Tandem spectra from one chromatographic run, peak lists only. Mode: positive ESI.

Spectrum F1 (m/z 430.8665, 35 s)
strong (>30%): 297.1315 133.0656 415.2074 279.1229 414.2064
medium (5-30%): 119.0849 135.0839 281.1515 261.1215 105.0727

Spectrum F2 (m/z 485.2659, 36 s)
strong (>30%): 485.2614 71.0614
weak (<5%): 425.1340 468.3621 450.3569 283.1810 284.1870 263.0557

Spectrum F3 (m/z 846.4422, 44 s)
strong (>30%): 415.2117 432.2386
medium (5-30%): 846.4436 119.0859 281.1389
weak (<5%): 135.0807 397.2023 295.1183

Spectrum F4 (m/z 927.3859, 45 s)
strong (>30%): 513.1807 927.3847 867.3649
medium (5-30%): 453.1609

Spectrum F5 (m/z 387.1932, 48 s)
strong (>30%): 387.1939 331.1298 370.1840
medium (5-30%): 175.0149 314.1226 275.0675 313.1204
weak (<5%): 231.0785 83.0493 105.0711

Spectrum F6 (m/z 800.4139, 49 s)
strong (>30%): 415.2117 369.1818 800.4177 432.2380
medium (5-30%): 386.2085 119.0851 313.1184 281.1404
weak (<5%): 397.2011

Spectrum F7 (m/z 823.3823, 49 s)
strong (>30%): 437.1932 823.3775
medium (5-30%): 409.1715

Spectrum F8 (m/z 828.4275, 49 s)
strong (>30%): 414.2273 397.2018 828.4290 415.2120
medium (5-30%): 432.2368 414.3197 263.1310 119.0868 437.1925 438.1952

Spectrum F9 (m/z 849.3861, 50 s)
strong (>30%): 435.1750 437.1939 849.3809
medium (5-30%): 416.2164 417.2175 415.2111 418.2213 433.2425 434.2465
weak (<5%): 432.2401

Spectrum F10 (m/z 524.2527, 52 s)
strong (>30%): 451.1640
medium (5-30%): 395.1020 507.2265 331.1302 387.1935 433.1512
weak (<5%): 377.0903

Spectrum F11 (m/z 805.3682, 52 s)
strong (>30%): 437.1943 805.3666
medium (5-30%): 391.1806
weak (<5%): 421.2193

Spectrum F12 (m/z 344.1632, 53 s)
strong (>30%): 327.0791
medium (5-30%): 164.0787 163.0749 105.0330 327.0074 327.2520 295.2291
weak (<5%): 309.2419 215.0248 106.0366

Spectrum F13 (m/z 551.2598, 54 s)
strong (>30%): 551.2664
weak (<5%): 59.0625 534.2322 491.1381 137.0685 491.1886 417.0555 437.1842 533.1011 493.2317

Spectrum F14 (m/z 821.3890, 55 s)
strong (>30%): 437.1944 407.1844 821.3896
weak (<5%): 479.2404

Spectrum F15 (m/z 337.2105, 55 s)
strong (>30%): 59.0628
medium (5-30%): 133.0645
weak (<5%): 279.0877 277.2179 254.1057 291.2803

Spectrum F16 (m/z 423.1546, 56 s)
strong (>30%): 423.1536
medium (5-30%): 406.1673 350.1003
weak (<5%): 349.0961 289.1447 219.1690 176.0144 294.0397 391.2755 378.9598

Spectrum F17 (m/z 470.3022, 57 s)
strong (>30%): 470.2957 453.3441
medium (5-30%): 327.2059 74.0981 133.0860 429.1452 102.1300 215.2002 89.0609 177.1111

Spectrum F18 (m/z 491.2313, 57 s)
strong (>30%): 491.2323
medium (5-30%): 59.0634
weak (<5%): 429.1657 474.2195 431.2120 474.2623 283.0960 430.9155 430.9828 431.2554

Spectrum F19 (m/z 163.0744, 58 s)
strong (>30%): 163.0759 105.0332 77.0402
weak (<5%): 51.0288 115.0511

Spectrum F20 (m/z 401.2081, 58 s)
strong (>30%): 401.2056 59.0628
medium (5-30%): 88.1124 89.1170
weak (<5%): 345.1321 258.9577 384.1909

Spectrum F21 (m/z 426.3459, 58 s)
strong (>30%): 426.3457 409.3198
medium (5-30%): 283.1734 133.0844 313.1441 89.0610 409.2608 177.1084 149.0254
weak (<5%): 88.1095

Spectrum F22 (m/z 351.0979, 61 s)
strong (>30%): 351.0974
weak (<5%): 277.0836 319.2234 333.2472 133.0625 333.2739 319.2158 193.0621 310.2370 295.0998

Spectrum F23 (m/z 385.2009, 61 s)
strong (>30%): 133.0640 251.1273
medium (5-30%): 385.1988 235.1320 367.1937 59.0610 335.2411
weak (<5%): 350.2789 368.2782

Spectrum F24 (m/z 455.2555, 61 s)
strong (>30%): 455.2512
medium (5-30%): 59.0623
weak (<5%): 395.1959 438.2304 395.1469 119.0893

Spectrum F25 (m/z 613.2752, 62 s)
strong (>30%): 335.1248
medium (5-30%): 613.2800 301.1420

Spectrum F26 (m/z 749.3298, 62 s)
strong (>30%): 437.1931
medium (5-30%): 749.3309 335.1270
weak (<5%): 689.2921

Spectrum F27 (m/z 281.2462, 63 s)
strong (>30%): 151.0274 150.0259 149.0230
medium (5-30%): 281.2462 207.0912 263.2408 205.0831 206.0880 122.0319
weak (<5%): 121.0284

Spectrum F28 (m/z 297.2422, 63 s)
strong (>30%): 150.0264 149.0227 297.2450 280.1627
medium (5-30%): 206.0878 279.2341 205.0873 261.2251
weak (<5%): 265.2214 121.0267

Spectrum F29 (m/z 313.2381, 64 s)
strong (>30%): 149.0227 91.0545
medium (5-30%): 205.0855 239.0703

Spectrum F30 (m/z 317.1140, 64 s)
strong (>30%): 282.2515 300.2604
medium (5-30%): 256.9619 246.2311 264.2403 281.2436 299.2465 254.2493
weak (<5%): 281.2608 268.1990

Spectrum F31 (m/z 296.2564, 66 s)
strong (>30%): 149.0229 279.1595
medium (5-30%): 205.0860 296.2572

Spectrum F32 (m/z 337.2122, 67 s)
strong (>30%): 337.2159 59.0624
medium (5-30%): 133.0650 187.1091
weak (<5%): 159.1120 119.0905 216.9573

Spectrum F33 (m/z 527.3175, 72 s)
strong (>30%): 386.2771
medium (5-30%): 385.2743

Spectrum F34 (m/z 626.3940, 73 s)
strong (>30%): 568.3395
medium (5-30%): 184.0723 626.3915
weak (<5%): 550.3273

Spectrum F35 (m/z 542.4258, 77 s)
strong (>30%): 483.2461 542.4268
medium (5-30%): 337.2737 146.9815 371.2279 525.1826 525.3996
weak (<5%): 104.1074 359.2568

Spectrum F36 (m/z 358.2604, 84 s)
strong (>30%): 309.2030
medium (5-30%): 341.0945 281.2113 358.2617 253.1438 256.9628 221.1183 193.1222 341.2741 249.1818

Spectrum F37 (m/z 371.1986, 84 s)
strong (>30%): 371.1987
medium (5-30%): 159.0198 215.0853 59.0622
weak (<5%): 71.0512 336.2941 101.0591 354.2820 142.0706 204.1429

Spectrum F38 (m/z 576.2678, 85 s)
strong (>30%): 576.2733
medium (5-30%): 533.2307 435.2471 88.1131 279.1602 280.1627 455.1836
weak (<5%): 496.4147 387.2878 164.0065

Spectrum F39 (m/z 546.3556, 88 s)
strong (>30%): 546.3619
medium (5-30%): 184.0728 529.3754
weak (<5%): 528.3420 403.2359 247.2074 291.2313 177.1106

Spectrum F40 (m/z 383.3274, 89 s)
strong (>30%): 383.3313 301.1410
weak (<5%): 119.0876 323.2045 282.1334 249.1468 323.1780 239.1709 81.0706 365.2993

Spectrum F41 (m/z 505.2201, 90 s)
strong (>30%): 505.2257
medium (5-30%): 59.0629 364.2911
weak (<5%): 424.3487 423.3346 487.2502 119.0812 103.0852 363.2946

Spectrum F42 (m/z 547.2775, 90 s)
strong (>30%): 547.2772
medium (5-30%): 184.0727 59.0622 530.3821 185.0746
weak (<5%): 119.0842 529.3599 383.1386 529.3369 489.2786

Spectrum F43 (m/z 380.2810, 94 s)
strong (>30%): 102.1282 380.2806
medium (5-30%): 251.0424 195.1198 363.3215 149.0207 279.1568
weak (<5%): 345.1766 363.3000 338.9794

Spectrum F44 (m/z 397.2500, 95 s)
strong (>30%): 397.2485 59.0619
medium (5-30%): 361.3135 271.1550 362.2182 379.3206 133.0623 263.1246 347.2855 337.0838

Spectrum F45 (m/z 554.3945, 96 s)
strong (>30%): 496.3391
medium (5-30%): 554.3894 184.0720 478.3263

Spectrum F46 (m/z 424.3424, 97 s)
strong (>30%): 424.3459
medium (5-30%): 239.1485 407.3365 133.0845
weak (<5%): 365.2640 85.0297 89.0605 177.1088 263.2383 151.0989

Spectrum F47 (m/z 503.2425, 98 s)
strong (>30%): 503.2426
medium (5-30%): 444.2748 59.0629 119.0848 486.2854 314.2850
weak (<5%): 486.3359 443.2809 105.0677 383.1863

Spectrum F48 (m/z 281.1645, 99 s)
strong (>30%): 151.0282 150.0264 149.0226
medium (5-30%): 281.1637 207.0930 206.0895 205.0873
weak (<5%): 122.0309

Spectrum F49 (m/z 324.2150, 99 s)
strong (>30%): 324.2152 149.0235 279.1613
medium (5-30%): 307.2135 205.0827 307.2469 283.1356 179.1117
weak (<5%): 155.0946 205.0933

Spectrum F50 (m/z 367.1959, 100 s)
strong (>30%): 367.1953
medium (5-30%): 88.1123 89.1164
weak (<5%): 219.0639 88.0767 311.1297 133.0352 335.2668 349.2972 191.0351

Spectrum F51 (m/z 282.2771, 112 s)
strong (>30%): 282.2767 151.0285
medium (5-30%): 152.0283 150.0261 149.0217 265.1633 264.2651 207.0952
weak (<5%): 208.0934 252.2705

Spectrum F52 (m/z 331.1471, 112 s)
strong (>30%): 235.1468 220.1244
medium (5-30%): 331.1470 314.1466 149.0208 223.1480 91.0550 205.1033
weak (<5%): 313.1340 150.0273

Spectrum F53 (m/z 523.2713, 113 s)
strong (>30%): 523.2717 184.0720 505.3477
medium (5-30%): 59.0627 185.0766 104.1067
weak (<5%): 105.1094 419.1961 86.0960 359.1894

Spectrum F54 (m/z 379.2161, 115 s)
strong (>30%): 319.1938
medium (5-30%): 379.2206
weak (<5%): 250.0864 320.1971

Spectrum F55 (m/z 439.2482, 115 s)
strong (>30%): 319.1931 439.2515
medium (5-30%): 379.2191 207.1037 263.1262 320.2026
weak (<5%): 135.0801 267.2874 285.2971 422.3526

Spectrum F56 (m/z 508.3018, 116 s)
strong (>30%): 367.2837 508.3079
medium (5-30%): 435.1703
weak (<5%): 228.9994 308.2922 448.2691 135.1191 491.3242

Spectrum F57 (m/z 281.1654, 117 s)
strong (>30%): 151.0269 150.0260 149.0231 281.1633
medium (5-30%): 207.0911 206.0867 205.0872
weak (<5%): 122.0323 123.0312

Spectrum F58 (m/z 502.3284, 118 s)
strong (>30%): 502.3264 443.2552
medium (5-30%): 459.2491 485.2864 485.3475 133.0998
weak (<5%): 104.1048 339.2905 88.1136 359.2066

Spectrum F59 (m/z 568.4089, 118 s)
strong (>30%): 510.3552
medium (5-30%): 568.4070 184.0720 492.3448

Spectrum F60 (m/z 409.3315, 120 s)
strong (>30%): 409.3300
medium (5-30%): 149.0229 392.3020 165.0921 391.3588 392.2805 177.0940 377.3115 179.1060 150.0273

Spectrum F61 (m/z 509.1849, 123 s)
strong (>30%): 509.1848 453.1185
medium (5-30%): 397.0613 223.0504 321.0339 335.1756
weak (<5%): 205.0375 159.0807 131.0836 241.0629

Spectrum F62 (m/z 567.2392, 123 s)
strong (>30%): 567.2363
medium (5-30%): 59.0621
weak (<5%): 526.2612 526.2340 510.3564

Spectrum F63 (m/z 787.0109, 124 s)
strong (>30%): 532.3331 787.0099
medium (5-30%): 510.3628 473.2737 473.2527 533.3474
weak (<5%): 104.1074 511.3548

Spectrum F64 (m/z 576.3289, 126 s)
strong (>30%): 576.3289 531.2732
medium (5-30%): 119.0848 88.1131 263.1282
weak (<5%): 397.2034 411.1823 133.0648 307.1180

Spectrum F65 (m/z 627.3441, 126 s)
strong (>30%): 627.3472 97.0774
weak (<5%): 301.1336 349.2617 625.3187 139.1236

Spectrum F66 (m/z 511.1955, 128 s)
strong (>30%): 184.0729 511.1984 493.3490 455.1357
medium (5-30%): 185.0761 104.1076 105.1113 124.9999 328.2916
weak (<5%): 86.0972

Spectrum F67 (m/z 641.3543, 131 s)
strong (>30%): 641.3620 111.0909
medium (5-30%): 464.3573 605.3625
weak (<5%): 363.1399 301.1412 581.4431 464.3389 119.0844 531.2618

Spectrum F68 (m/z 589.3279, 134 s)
strong (>30%): 589.3267
medium (5-30%): 59.0627
weak (<5%): 587.4512 531.2756

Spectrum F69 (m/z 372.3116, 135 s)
strong (>30%): 263.2374 337.2732 355.2841 372.3142 245.2267
medium (5-30%): 283.2624 355.1124 95.0864 175.1482 81.0701

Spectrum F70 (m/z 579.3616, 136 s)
strong (>30%): 301.1413 301.2099
medium (5-30%): 579.3638

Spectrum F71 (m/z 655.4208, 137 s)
strong (>30%): 655.4179
medium (5-30%): 301.2108 301.1432 377.2711 595.5034
weak (<5%): 535.4475 377.1266 638.3064 637.2981 377.1967

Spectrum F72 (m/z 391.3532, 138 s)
strong (>30%): 149.0230
medium (5-30%): 391.3537 167.0340 279.1597
weak (<5%): 59.0630 331.1522 71.0875

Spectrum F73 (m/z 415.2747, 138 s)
strong (>30%): 295.1951
medium (5-30%): 355.2181 119.0856 415.2788
weak (<5%): 313.2076

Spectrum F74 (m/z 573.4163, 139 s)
strong (>30%): 573.4167
medium (5-30%): 453.1851
weak (<5%): 261.0443 453.2042 385.2848 453.1651 513.2342 301.1498 571.5767 59.0635

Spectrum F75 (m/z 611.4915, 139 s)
strong (>30%): 551.4371 295.1954
medium (5-30%): 524.3719 333.2789 355.2256 355.2470
weak (<5%): 333.2547 354.2320 593.3600 481.2758

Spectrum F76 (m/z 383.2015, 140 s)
strong (>30%): 383.1992 301.1422
medium (5-30%): 301.2122 119.0852
weak (<5%): 351.2996 159.0185 333.2905 211.0484 223.0573 81.0703

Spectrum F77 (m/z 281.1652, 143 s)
strong (>30%): 151.0274 150.0263 149.0224
medium (5-30%): 281.1634 207.0943
weak (<5%): 205.0854 206.0862 121.0269 123.0320 122.0393

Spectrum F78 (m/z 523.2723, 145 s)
strong (>30%): 523.2751
medium (5-30%): 403.2075 59.0623 463.2280
weak (<5%): 235.1454 463.1416 331.1311 455.1544 184.0750 465.2429

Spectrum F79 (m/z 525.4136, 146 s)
strong (>30%): 184.0726 507.3648
medium (5-30%): 185.0756 104.1070 342.3083 105.1100
weak (<5%): 124.9996 523.7003 86.0976 448.2965

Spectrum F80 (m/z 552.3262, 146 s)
strong (>30%): 552.3243 496.3427
medium (5-30%): 88.1128 184.0726 478.3319
weak (<5%): 511.1861 411.3204 476.2276 494.1713 235.1484

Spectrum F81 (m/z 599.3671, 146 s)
strong (>30%): 599.3620
medium (5-30%): 479.1960 261.0428 539.2781
weak (<5%): 321.2097 301.1457 219.1770 539.1206 217.0552 321.2388

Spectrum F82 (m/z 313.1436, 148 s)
strong (>30%): 149.0232 91.0554 313.1441 205.0860
medium (5-30%): 281.2451 295.1888
weak (<5%): 239.0645 121.0249 253.2535 220.1285

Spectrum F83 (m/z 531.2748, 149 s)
strong (>30%): 531.2740 119.0853
medium (5-30%): 133.0638 397.1998 411.1799 263.1258
weak (<5%): 307.1165 235.1469 472.3123 243.1005

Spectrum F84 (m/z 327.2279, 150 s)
strong (>30%): 327.2251
weak (<5%): 215.0239 98.9845 309.2141 152.0625 233.0439 251.0455 309.2590 250.9984 286.1730

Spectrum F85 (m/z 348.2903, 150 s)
strong (>30%): 348.2872 313.2718 331.2817
medium (5-30%): 239.2371 220.1254 235.1455 313.1252
weak (<5%): 257.2512 331.0033 307.2206

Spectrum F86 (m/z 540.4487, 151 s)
strong (>30%): 540.4472
medium (5-30%): 327.1999 523.4168 133.0839
weak (<5%): 89.0606 177.1113 480.1974 283.1696 329.3062 523.3097

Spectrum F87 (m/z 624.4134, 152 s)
strong (>30%): 624.4069
medium (5-30%): 59.0631 562.3367 526.3599 443.2630 279.1626
weak (<5%): 504.3113 520.2549 606.3278 564.1959

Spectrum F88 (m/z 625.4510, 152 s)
strong (>30%): 625.4450
medium (5-30%): 347.2868 59.0617 527.3907
weak (<5%): 524.3638 505.2833 565.3044 565.3615 219.1741 347.3091

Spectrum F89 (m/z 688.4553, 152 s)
strong (>30%): 688.4575 653.4644 483.3682 415.2347
medium (5-30%): 671.4781 397.2242 227.1266 184.0728
weak (<5%): 171.1006 465.3562

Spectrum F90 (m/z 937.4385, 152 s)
strong (>30%): 659.2879 937.4427 301.1404

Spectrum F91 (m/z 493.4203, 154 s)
strong (>30%): 493.4176
medium (5-30%): 59.0629
weak (<5%): 476.2958 433.1404 461.3152 380.2776 449.2061 433.1623 88.1197 335.1694

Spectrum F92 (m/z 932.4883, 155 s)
strong (>30%): 637.3060 654.3311
medium (5-30%): 932.4883 581.2438

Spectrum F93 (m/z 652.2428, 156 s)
strong (>30%): 635.2922
medium (5-30%): 184.0785
weak (<5%): 579.2370 644.3445 637.2987 579.2193 637.3264

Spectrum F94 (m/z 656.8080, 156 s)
strong (>30%): 639.3121 637.3043 656.8068 583.2468 581.2421
medium (5-30%): 654.3331 582.2438 527.1839 525.1834 640.3196

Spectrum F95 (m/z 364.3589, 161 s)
strong (>30%): 151.0959 347.3150
medium (5-30%): 89.0598 133.0858

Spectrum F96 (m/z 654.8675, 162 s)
strong (>30%): 637.3054 581.2429 638.3102
medium (5-30%): 582.2472 525.1798
weak (<5%): 393.0864 337.0240

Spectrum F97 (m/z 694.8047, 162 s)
strong (>30%): 579.5328
medium (5-30%): 694.8090 59.0623 644.3847 637.3137 503.3650 656.2778
weak (<5%): 503.3889 693.1244 686.2734

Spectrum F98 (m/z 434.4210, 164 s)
strong (>30%): 434.4213 88.1125
medium (5-30%): 399.3225 417.2290 417.1697 417.3323 393.2307 349.2238 149.0227 378.0924

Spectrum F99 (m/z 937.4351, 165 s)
strong (>30%): 937.4439 659.2875 301.1413

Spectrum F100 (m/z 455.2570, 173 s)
strong (>30%): 321.2104
medium (5-30%): 395.2440 414.2690 305.1917 59.0621 335.2296 392.9013 423.3196
weak (<5%): 413.2549 437.3944

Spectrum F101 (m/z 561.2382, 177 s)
strong (>30%): 561.2393
weak (<5%): 543.3892 559.6154 502.3004 104.1110 283.2333

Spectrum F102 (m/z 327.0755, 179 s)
strong (>30%): 327.0775
medium (5-30%): 98.9843 251.0004 174.9921 152.0617
weak (<5%): 295.2651 153.0703 233.0405 310.1867 59.0624

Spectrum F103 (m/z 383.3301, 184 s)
strong (>30%): 383.3299
medium (5-30%): 301.1413 323.2270
weak (<5%): 365.3349 323.2977 351.2909 366.3448 59.0618 121.0999

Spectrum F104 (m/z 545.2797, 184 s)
strong (>30%): 435.1686 545.2833
medium (5-30%): 229.0010 183.0386 379.1047
weak (<5%): 165.0329 267.1294 133.1033

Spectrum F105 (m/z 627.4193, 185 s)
strong (>30%): 627.4257 219.1745
weak (<5%): 301.1413 59.0625 567.2158 349.2962 203.1360 610.5038 565.2222 349.2558

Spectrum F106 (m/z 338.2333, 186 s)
strong (>30%): 59.0631
medium (5-30%): 60.0639 60.0813 60.0876 279.1589 321.1918 287.1874
weak (<5%): 254.1504 149.0288 336.1794

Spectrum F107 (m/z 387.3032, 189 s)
strong (>30%): 387.3030
medium (5-30%): 310.2677 370.3373 369.3282 109.1006 329.2443 301.1428 327.2256 327.0735 149.0741

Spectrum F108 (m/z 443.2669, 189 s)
strong (>30%): 323.2248 443.2665 309.2090 383.2506
weak (<5%): 341.2388 324.2333

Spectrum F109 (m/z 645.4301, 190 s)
strong (>30%): 301.1397
medium (5-30%): 367.2832
weak (<5%): 301.0693 585.4044

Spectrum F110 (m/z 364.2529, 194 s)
strong (>30%): 323.2255 329.2953
medium (5-30%): 347.3057 255.2597 364.2553
weak (<5%): 254.2581 327.2871 346.3205 328.2879

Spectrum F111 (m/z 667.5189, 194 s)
strong (>30%): 667.5175
medium (5-30%): 309.2100 607.5001 323.2248
weak (<5%): 383.2474 649.5190 301.1383 607.3911

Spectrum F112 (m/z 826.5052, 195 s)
strong (>30%): 826.5001
medium (5-30%): 782.5096 706.4694
weak (<5%): 705.4630 766.4792 564.3351 482.2181 481.2281 808.5291 531.2723

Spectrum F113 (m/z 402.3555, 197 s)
strong (>30%): 402.3576 385.3331
medium (5-30%): 367.3203 269.2488 129.0567 111.0464 174.1466
weak (<5%): 101.0607 385.2852 293.2763

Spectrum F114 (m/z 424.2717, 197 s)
strong (>30%): 323.2262
medium (5-30%): 383.2483
weak (<5%): 364.2542 341.2312

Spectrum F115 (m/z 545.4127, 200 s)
strong (>30%): 415.3189 527.3761
medium (5-30%): 414.3274 59.0627 413.3210 485.1774 336.2881 151.0788 414.3134 337.2956

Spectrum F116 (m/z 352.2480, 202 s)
strong (>30%): 74.0975 352.2505
weak (<5%): 335.2807 334.2061 334.2951 294.2199 279.0887 59.0624 335.2232

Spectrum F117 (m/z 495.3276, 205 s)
strong (>30%): 495.3318 413.2706
medium (5-30%): 477.2429
weak (<5%): 301.1409 59.0622 437.1398 413.2278 411.9893

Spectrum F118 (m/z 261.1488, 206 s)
strong (>30%): 98.9743 141.0084 140.0022
medium (5-30%): 99.9768 159.0343 159.0018 261.1497 244.1556 98.9860 220.0494

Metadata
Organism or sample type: Mus musculus
Material: tibialis anterior skeletal muscle
Genotype: wild type
Method: positive mode
Dataset: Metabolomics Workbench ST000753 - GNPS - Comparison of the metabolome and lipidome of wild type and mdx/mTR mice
